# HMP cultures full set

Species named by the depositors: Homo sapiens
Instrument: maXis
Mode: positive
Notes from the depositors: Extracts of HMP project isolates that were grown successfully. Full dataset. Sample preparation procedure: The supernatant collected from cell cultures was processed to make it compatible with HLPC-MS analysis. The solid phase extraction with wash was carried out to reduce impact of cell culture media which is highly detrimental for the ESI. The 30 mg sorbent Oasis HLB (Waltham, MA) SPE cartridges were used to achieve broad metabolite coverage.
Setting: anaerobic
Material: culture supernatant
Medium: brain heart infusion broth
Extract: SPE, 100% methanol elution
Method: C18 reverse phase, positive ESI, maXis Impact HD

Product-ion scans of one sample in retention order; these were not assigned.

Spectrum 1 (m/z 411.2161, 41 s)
86.058  177; 127.086  218; 129.105  189; 139.084  255; 155.081  191; 187.106  999; 188.107  228; 233.129  567; 244.127  243; 249.128  142; 309.161  216; 311.182  278; 318.167  179; 352.699  191; 366.693  335; 368.198  156; 380.238  148; 411.217  604

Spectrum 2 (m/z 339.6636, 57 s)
86.058  354; 103.057  37; 116.069  61; 120.079  999; 130.064  130; 143.080  83; 153.064  42; 155.084  102; 159.076  55; 170.060  50; 171.073  54; 175.117  54; 177.100  587; 187.076  39; 205.100  64; 238.120  271; 239.118  50; 284.139  77

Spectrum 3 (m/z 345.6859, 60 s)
84.080  999; 86.057  315; 88.038  672; 110.074  181; 129.102  469; 130.064  350; 134.045  622; 166.019  146; 166.089  165; 167.093  192; 167.117  173; 242.186  150; 257.174  184; 287.825  188; 298.031  177; 336.167  246; 343.190  196; 343.233  250

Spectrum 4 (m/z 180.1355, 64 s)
84.080  999; 85.086  36; 86.093  40; 101.104  48; 112.062  54; 122.082  42; 129.101  464; 130.094  54; 132.104  69; 133.070  109; 134.982  50; 138.075  34; 140.962  42; 147.109  194; 152.087  67; 153.099  44; 156.052  97; 163.096  71

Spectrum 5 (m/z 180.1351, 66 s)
84.079  999; 85.084  31; 86.094  94; 101.106  102; 109.070  24; 128.067  31; 129.100  371; 130.105  40; 132.101  63; 135.090  26; 138.064  28; 139.037  23; 147.109  96; 158.024  29; 159.973  31; 160.865  20; 162.095  26; 168.070  62

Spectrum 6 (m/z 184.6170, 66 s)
81.038  40; 83.059  116; 86.096  344; 87.099  82; 93.043  89; 95.059  51; 110.071  999; 111.076  116; 113.113  65; 129.101  93; 132.103  76; 138.062  44; 138.983  40; 139.045  48; 142.954  57; 166.061  65; 178.137  126; 180.016  48

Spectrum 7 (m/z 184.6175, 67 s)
83.059  56; 86.095  258; 93.044  35; 95.059  35; 110.070  999; 111.073  55; 119.070  38; 132.099  37; 138.066  123; 156.078  23; 164.118  22; 166.059  90; 167.063  41

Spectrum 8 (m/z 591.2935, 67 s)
110.069  137; 129.107  79; 166.058  66; 178.131  121; 223.153  237; 224.152  58; 251.154  136; 332.142  426; 333.147  83; 361.189  59; 373.175  71; 460.753  64; 474.253  115; 474.744  93; 517.774  75; 518.268  76; 582.782  95; 591.292  999

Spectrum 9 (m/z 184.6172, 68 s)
82.050  21; 83.059  138; 86.095  327; 93.042  36; 105.071  40; 110.070  999; 111.072  48; 119.072  44; 120.050  23; 132.098  26; 138.069  81; 147.046  30; 156.075  65; 158.135  23; 161.098  28; 162.048  23; 166.060  94; 174.109  25

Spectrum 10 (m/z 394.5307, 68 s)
84.043  295; 84.075  129; 86.095  191; 102.053  326; 110.070  999; 129.100  209; 130.049  440; 139.085  133; 148.059  271; 178.131  222; 187.103  138; 199.073  155; 223.105  131; 223.154  335; 235.091  306; 249.157  146; 251.154  173; 376.186  506

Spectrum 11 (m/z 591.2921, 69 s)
110.070  127; 148.061  33; 178.133  120; 185.094  34; 223.155  206; 240.131  35; 251.147  78; 332.146  314; 333.145  71; 361.201  31; 424.716  46; 425.225  36; 474.244  75; 517.763  79; 518.272  37; 582.288  57; 582.788  46; 591.291  999

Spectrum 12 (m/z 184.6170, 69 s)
83.058  139; 84.076  80; 86.093  406; 93.041  91; 98.972  95; 110.069  999; 111.071  110; 120.082  80; 126.051  99; 130.102  91; 138.066  102; 139.133  124; 144.003  80; 160.967  110; 166.054  124; 167.846  80; 175.116  73; 178.135  99

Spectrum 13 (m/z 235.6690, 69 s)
86.094  999; 101.054  83; 101.105  76; 120.080  90; 129.099  159; 130.086  76; 147.113  557; 156.117  124; 171.080  131; 184.027  111; 188.071  86; 197.145  93; 199.183  118; 209.116  80; 211.075  111; 211.147  83; 226.151  149; 234.075  90

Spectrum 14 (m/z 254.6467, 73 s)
84.082  145; 86.095  990; 87.097  110; 110.070  999; 129.102  157; 156.080  160; 157.111  104; 157.133  691; 162.104  89; 163.090  101; 166.063  95; 188.855  86; 194.047  89; 207.122  202; 212.125  101; 227.111  415; 228.116  288; 235.117  471

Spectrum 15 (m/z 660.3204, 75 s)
86.055  229; 87.052  161; 132.093  184; 143.080  354; 144.089  202; 159.074  287; 171.077  985; 171.111  175; 203.136  152; 260.124  161; 284.156  350; 373.205  869; 374.213  237; 512.244  282; 530.171  193; 571.270  950; 658.314  161; 660.328  999

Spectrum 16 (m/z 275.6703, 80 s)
84.078  87; 86.096  999; 110.069  152; 116.067  232; 120.079  170; 127.085  90; 136.075  101; 163.996  94; 175.118  166; 178.046  127; 188.070  119; 190.089  101; 205.089  87; 213.102  94; 220.968  98; 239.147  109; 257.979  123; 274.156  123

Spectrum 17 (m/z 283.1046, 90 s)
86.094  999; 118.059  799; 120.075  685; 130.062  942; 147.057  371; 152.063  314; 154.077  400; 156.072  599; 169.071  571; 185.136  628; 197.072  913; 209.100  485; 235.123  485; 237.095  685; 250.127  571; 268.076  856

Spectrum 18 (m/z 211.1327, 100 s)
84.959  689; 86.095  741; 88.907  362; 98.056  431; 112.081  345; 115.056  603; 120.080  878; 121.082  724; 131.044  293; 138.060  999; 143.065  431; 149.060  551; 164.054  413; 166.067  396; 167.075  379; 169.094  672; 183.148  448; 184.022  379

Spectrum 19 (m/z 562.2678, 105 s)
86.096  680; 157.136  352; 173.129  409; 185.130  433; 187.141  238; 197.127  538; 207.096  290; 215.102  295; 215.139  304; 296.193  571; 304.147  999; 348.142  661; 375.193  309; 449.176  290; 481.690  233; 558.711  247; 559.310  243; 562.268  347

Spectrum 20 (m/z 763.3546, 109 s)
273.075  78; 283.095  108; 285.056  86; 301.101  137; 303.066  284; 311.089  129; 319.119  314; 329.103  383; 330.110  83; 331.062  278; 335.042  55; 347.111  999; 348.111  131; 537.223  357; 538.227  121; 539.188  90; 555.233  661; 556.235  167

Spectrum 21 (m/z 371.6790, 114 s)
129.101  174; 136.073  999; 137.079  300; 144.994  161; 150.056  149; 159.012  114; 172.081  126; 185.128  857; 186.130  164; 186.996  149; 188.076  117; 195.117  120; 197.128  285; 233.121  142; 239.097  212; 252.134  209; 275.160  107; 347.114  114

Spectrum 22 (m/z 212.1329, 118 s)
84.081  300; 86.094  177; 91.053  81; 92.052  52; 97.071  76; 98.060  71; 101.105  153; 107.047  88; 119.049  258; 127.083  72; 129.104  103; 132.096  74; 136.075  999; 147.045  108; 147.113  123; 153.066  57; 160.058  51; 167.951  51

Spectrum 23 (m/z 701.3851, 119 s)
249.120  999; 250.123  107; 267.130  32; 475.250  147; 476.253  30

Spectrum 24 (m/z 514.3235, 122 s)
86.096  836; 118.084  148; 129.103  82; 132.110  69; 143.114  112; 155.082  105; 157.091  62; 171.109  292; 175.108  268; 189.125  81; 244.126  60; 288.192  999; 289.188  168; 291.172  62; 437.221  67; 497.232  88; 512.285  158; 512.786  74

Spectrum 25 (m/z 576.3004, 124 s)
110.069  263; 120.078  278; 155.090  217; 166.062  121; 216.097  204; 217.116  329; 226.118  192; 235.116  338; 245.128  388; 259.135  197; 266.126  364; 288.187  271; 314.170  999; 331.159  342; 363.177  228; 428.218  317; 468.246  208; 576.295  606

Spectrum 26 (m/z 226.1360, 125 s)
86.094  108; 91.050  90; 112.085  63; 117.073  46; 119.048  165; 120.079  69; 121.058  58; 125.069  39; 126.126  44; 132.104  61; 136.074  999; 137.073  38; 147.042  108; 156.079  35; 175.108  70; 181.104  34; 198.166  39; 200.156  51

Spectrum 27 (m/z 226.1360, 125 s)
84.083  36; 86.096  429; 91.053  196; 107.046  50; 112.087  53; 119.048  378; 120.080  65; 132.100  51; 136.074  999; 137.076  67; 147.044  160; 157.131  47; 175.118  145; 181.127  48; 185.102  45; 185.128  223; 197.106  43; 226.134  43

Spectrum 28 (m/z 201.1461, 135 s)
86.095  999; 112.084  68; 132.096  56; 135.843  38; 138.067  21; 138.129  23; 155.131  23; 156.111  23; 157.110  25; 166.128  23; 168.138  22; 173.984  23; 175.115  193; 185.103  84; 189.071  22; 194.112  22; 198.997  25; 201.148  37

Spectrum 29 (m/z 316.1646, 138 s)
86.095  126; 104.052  186; 112.086  140; 129.101  49; 141.102  77; 183.124  162; 183.148  71; 188.093  209; 195.076  66; 200.149  198; 213.084  116; 227.114  76; 229.153  416; 230.158  55; 255.108  92; 272.134  999; 273.135  117; 292.159  42

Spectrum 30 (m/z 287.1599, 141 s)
86.095  35; 110.069  41; 112.085  136; 116.070  999; 117.073  38; 120.078  166; 121.082  37; 127.084  140; 129.101  48; 142.096  376; 155.080  54; 156.097  39; 157.107  33; 169.107  92; 186.131  78; 197.100  67; 214.129  519; 215.132  62

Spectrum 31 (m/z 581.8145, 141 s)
86.058  74; 86.096  43; 127.085  45; 143.080  59; 143.116  109; 155.080  39; 171.075  117; 171.112  35; 183.148  61; 255.144  26; 344.180  37; 411.725  90; 412.227  60; 425.214  28; 496.761  999; 497.262  521; 497.765  106; 555.289  53

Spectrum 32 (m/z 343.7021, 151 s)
112.085  201; 120.079  117; 127.086  184; 140.080  47; 142.096  330; 155.080  109; 156.094  155; 157.107  80; 169.107  266; 183.148  56; 186.134  191; 197.102  106; 214.128  455; 215.131  55; 217.132  61; 229.154  999; 230.156  120; 311.182  102

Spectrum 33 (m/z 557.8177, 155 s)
120.080  133; 127.086  125; 136.074  934; 137.077  117; 155.081  357; 183.149  167; 217.132  429; 235.144  635; 236.146  118; 244.165  254; 245.128  367; 263.139  310; 337.223  133; 360.192  186; 426.752  999; 427.255  470; 427.754  120; 508.285  135

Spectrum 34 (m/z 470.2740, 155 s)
86.095  40; 112.086  29; 127.086  155; 132.080  34; 155.080  185; 229.154  999; 230.156  102; 254.151  38; 331.189  38; 342.204  170; 342.704  66; 356.201  96; 356.701  48; 390.730  109; 391.229  42; 404.726  179; 405.228  76; 410.252  82

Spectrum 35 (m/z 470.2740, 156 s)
86.095  75; 120.079  46; 127.085  170; 132.077  36; 155.080  185; 169.132  39; 229.154  999; 230.157  126; 342.201  190; 342.700  66; 356.197  83; 390.727  66; 391.230  41; 404.729  146; 405.228  102; 410.253  57; 467.272  41; 470.276  37

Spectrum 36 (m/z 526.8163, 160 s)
86.095  125; 120.080  45; 127.085  180; 155.080  188; 169.132  44; 171.112  37; 183.148  27; 229.154  999; 230.157  95; 302.148  63; 376.221  77; 398.744  33; 412.741  26; 441.763  191; 442.265  110; 461.269  40; 470.275  47; 526.817  63

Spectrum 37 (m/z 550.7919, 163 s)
116.069  38; 120.079  52; 127.085  42; 133.060  34; 136.074  279; 155.080  182; 183.148  105; 213.086  96; 217.132  143; 230.113  999; 231.114  113; 235.143  169; 240.168  35; 245.127  85; 263.137  90; 337.222  112; 360.193  50; 365.217  167

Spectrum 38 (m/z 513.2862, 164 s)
84.043  115; 86.095  94; 101.069  91; 120.080  309; 126.052  82; 169.130  45; 171.148  265; 195.111  98; 199.142  196; 217.133  191; 227.099  64; 245.113  999; 246.116  102; 292.166  44; 342.180  135; 427.270  49; 455.261  155; 472.288  61

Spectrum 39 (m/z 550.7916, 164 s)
86.095  42; 120.079  53; 127.084  41; 133.061  40; 136.075  235; 155.080  141; 183.147  111; 213.085  83; 217.131  156; 229.155  63; 230.113  999; 231.113  118; 235.142  180; 245.126  80; 263.136  82; 337.222  87; 360.189  43; 365.217  185

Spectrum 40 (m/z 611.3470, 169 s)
84.044  46; 86.095  144; 101.069  58; 120.079  98; 169.132  263; 195.111  78; 197.127  269; 217.132  70; 242.148  47; 245.112  999; 246.117  124; 295.188  48; 296.196  186; 342.182  63; 395.265  109; 425.264  57; 425.763  61; 583.322  115

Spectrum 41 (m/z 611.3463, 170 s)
86.095  233; 120.079  235; 169.132  188; 171.148  166; 174.063  127; 197.126  211; 199.142  387; 217.132  190; 227.102  158; 245.113  999; 287.151  120; 296.196  160; 342.179  193; 344.180  388; 395.263  132; 455.264  164; 583.319  285; 584.329  113

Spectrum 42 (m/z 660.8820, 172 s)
86.096  110; 120.079  147; 169.132  341; 195.112  84; 197.127  440; 199.107  168; 217.133  121; 227.101  279; 229.119  88; 245.126  113; 296.196  290; 342.180  160; 344.181  999; 345.183  170; 395.264  226; 425.262  118; 583.322  187; 584.325  86

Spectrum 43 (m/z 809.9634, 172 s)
126.053  36; 155.117  38; 169.133  32; 183.149  53; 195.111  24; 197.129  41; 200.139  84; 211.141  32; 228.134  38; 263.139  302; 264.141  43; 308.195  33; 360.191  999; 361.194  215; 362.203  32; 459.260  45; 537.308  35; 638.351  44

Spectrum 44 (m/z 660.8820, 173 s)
86.095  215; 120.081  275; 126.054  176; 169.133  401; 195.109  144; 197.127  288; 199.107  221; 217.134  308; 227.100  266; 245.114  792; 246.109  139; 296.195  356; 342.179  168; 344.180  999; 395.264  234; 455.265  153; 583.322  308; 584.321  176

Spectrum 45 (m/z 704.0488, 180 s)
86.097  386; 155.082  246; 183.148  558; 211.147  237; 212.147  321; 217.131  404; 229.153  548; 237.141  260; 239.173  297; 244.124  441; 464.231  237; 573.345  316; 633.672  297; 666.030  780; 666.344  999; 666.693  455; 667.018  279; 704.052  395

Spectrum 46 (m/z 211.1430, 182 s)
86.095  332; 130.073  43; 138.056  82; 138.113  55; 150.058  76; 155.149  79; 161.978  52; 165.021  76; 167.111  61; 183.143  76; 183.162  100; 187.049  107; 195.139  97; 211.141  999

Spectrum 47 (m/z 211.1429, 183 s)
86.093  179; 98.060  88; 114.090  166; 119.992  75; 125.986  79; 138.126  141; 143.998  79; 152.153  60; 154.077  66; 155.108  69; 155.173  57; 166.003  60; 166.127  85; 171.997  72; 183.158  57; 188.086  63; 205.011  66; 211.141  999

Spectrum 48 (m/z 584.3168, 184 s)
116.069  297; 146.034  245; 164.044  521; 183.151  521; 211.143  579; 215.141  132; 225.158  164; 229.153  141; 231.123  697; 232.123  164; 259.117  999; 260.111  141; 326.202  907; 327.207  288; 356.168  590; 358.174  179; 469.251  179; 569.298  124

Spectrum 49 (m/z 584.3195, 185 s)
98.093  135; 116.069  514; 146.033  259; 164.042  340; 175.058  163; 183.146  181; 193.103  135; 211.143  999; 231.121  666; 232.125  131; 245.172  159; 259.115  535; 326.203  545; 327.214  273; 356.175  283; 357.171  170; 360.194  209; 582.281  177

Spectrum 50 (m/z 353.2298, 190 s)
123.060  116; 124.057  66; 152.047  88; 172.061  69; 179.116  107; 192.072  66; 194.093  64; 196.077  76; 210.063  78; 235.110  126; 247.015  69; 261.135  66; 285.168  76; 304.140  100; 307.084  76; 311.080  102; 338.282  64; 353.227  999

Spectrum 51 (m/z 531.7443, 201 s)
80.948  77; 196.061  79; 211.145  81; 233.105  77; 266.977  105; 277.142  107; 287.124  79; 288.111  144; 331.666  165; 366.147  79; 371.687  109; 391.178  81; 418.708  81; 422.242  88; 431.426  88; 523.221  95; 523.747  91; 531.742  999

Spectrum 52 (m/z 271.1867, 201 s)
88.074  168; 106.087  179; 107.084  90; 123.078  79; 126.047  75; 130.160  72; 173.005  54; 188.015  100; 195.133  118; 204.077  90; 230.252  86; 255.161  75; 271.186  999

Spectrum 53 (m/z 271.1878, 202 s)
88.074  475; 102.091  400; 106.082  487; 130.890  237; 156.889  187; 159.040  312; 190.977  237; 195.136  724; 215.080  412; 224.075  362; 224.927  212; 237.187  262; 248.974  287; 253.092  337; 255.153  999; 256.207  225; 256.268  412; 269.265  200

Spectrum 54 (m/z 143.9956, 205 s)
79.016  770; 84.959  284; 86.052  71; 88.023  999; 90.018  71; 91.028  79; 97.027  312; 98.059  186; 100.021  95; 101.073  95; 102.010  67; 102.030  328; 104.049  118; 111.041  118; 120.023  59; 120.046  99; 121.971  178; 122.019  111

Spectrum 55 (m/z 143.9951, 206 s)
79.018  295; 82.025  35; 84.959  125; 85.045  48; 88.022  999; 89.019  70; 90.017  71; 97.027  606; 98.058  37; 100.032  150; 102.039  40; 102.947  29; 104.046  39; 109.033  99; 111.038  287; 120.042  85; 121.044  42; 122.022  63

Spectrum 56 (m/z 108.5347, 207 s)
77.998  124; 86.006  366; 87.003  999; 88.023  208; 95.011  148; 96.008  608; 105.002  94

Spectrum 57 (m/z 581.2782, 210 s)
159.013  94; 173.096  104; 185.057  113; 232.013  116; 234.041  94; 261.101  94; 263.108  97; 281.050  94; 284.923  107; 305.923  113; 331.650  97; 331.890  97; 395.696  97; 467.200  97; 513.838  122; 531.743  214; 532.243  264; 581.273  999

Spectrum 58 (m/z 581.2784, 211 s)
83.039  81; 215.089  100; 251.029  87; 277.101  108; 294.129  127; 312.194  87; 316.073  81; 316.129  87; 353.171  122; 411.200  84; 424.496  87; 432.193  81; 467.766  84; 482.714  87; 522.752  97; 531.745  273; 532.243  171; 581.279  999

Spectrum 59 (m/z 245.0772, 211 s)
98.057  44; 118.086  36; 120.082  95; 129.104  44; 135.114  38; 163.018  70; 173.006  46; 175.080  38; 178.923  38; 181.070  55; 197.129  101; 203.088  65; 215.018  46; 221.082  41; 227.075  52; 230.025  57; 231.097  65; 245.078  999

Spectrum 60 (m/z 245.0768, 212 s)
84.031  111; 116.066  94; 120.079  383; 135.007  123; 149.021  119; 154.066  119; 158.995  106; 163.900  132; 169.004  111; 172.115  174; 192.998  153; 197.141  123; 202.108  136; 207.139  106; 214.088  123; 233.095  132; 236.792  140; 245.081  999

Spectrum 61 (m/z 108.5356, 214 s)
87.005  346; 96.009  350; 98.511  999; 98.609  50; 98.665  58

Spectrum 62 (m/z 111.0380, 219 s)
77.997  29; 79.016  151; 87.002  410; 88.002  74; 88.023  666; 88.090  79; 96.007  999; 97.027  386; 99.014  114; 100.946  42; 105.014  267; 106.031  71

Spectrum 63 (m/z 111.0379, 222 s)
77.998  59; 79.013  126; 87.003  999; 88.021  440; 95.985  69; 96.008  633; 96.035  22; 96.998  67; 97.027  423; 98.115  55; 99.012  138; 100.033  63; 103.965  45; 105.011  116

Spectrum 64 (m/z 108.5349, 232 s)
86.008  115; 87.004  999; 96.006  912; 98.014  142

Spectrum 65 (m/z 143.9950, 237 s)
79.016  999; 80.906  116; 84.956  94; 85.037  56; 87.965  68; 88.022  718; 91.024  94; 96.868  98; 97.026  845; 99.024  94; 102.030  105; 102.967  75; 104.007  86; 111.041  139; 120.044  116; 138.992  105; 143.996  90

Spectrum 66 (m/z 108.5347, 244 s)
87.004  999; 87.042  58; 90.945  103; 95.009  134; 96.008  618; 105.016  148

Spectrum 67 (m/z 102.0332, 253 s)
74.972  61; 79.017  711; 80.021  83; 85.027  50; 88.022  999; 97.028  732

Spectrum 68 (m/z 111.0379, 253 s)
79.000  58; 79.017  75; 87.004  288; 88.022  999; 96.006  387; 97.027  574; 99.014  163; 105.015  174

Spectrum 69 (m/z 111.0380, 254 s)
87.003  455; 88.000  32; 88.022  999; 90.003  67; 91.027  57; 92.955  47; 92.985  55; 96.006  430; 97.028  739; 98.007  30; 99.011  235; 100.031  50; 105.014  80; 106.033  70; 109.019  90

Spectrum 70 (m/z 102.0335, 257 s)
79.017  251; 80.035  78; 88.023  999; 97.028  730

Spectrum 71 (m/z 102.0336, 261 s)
77.015  60; 79.016  244; 88.023  999; 90.021  66; 97.028  771; 100.032  117

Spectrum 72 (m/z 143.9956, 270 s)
79.016  505; 82.019  73; 84.958  367; 85.038  82; 88.023  999; 91.027  310; 97.027  731; 98.026  152; 100.032  477; 101.027  93; 102.970  124; 109.023  104; 109.038  158; 111.038  505; 118.061  71; 122.020  147; 131.970  59; 133.033  79

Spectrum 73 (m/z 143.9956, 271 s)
76.993  33; 79.017  396; 84.957  94; 88.022  999; 89.022  29; 90.023  39; 91.023  31; 97.027  557; 100.032  56; 102.035  104; 109.034  61; 111.037  244; 112.036  46; 119.958  25; 120.047  34; 120.984  30; 122.018  50; 134.010  23

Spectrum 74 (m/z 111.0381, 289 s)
79.015  242; 87.006  457; 88.022  999; 96.007  663; 97.025  687; 99.011  129; 100.032  176; 105.015  215; 106.028  121
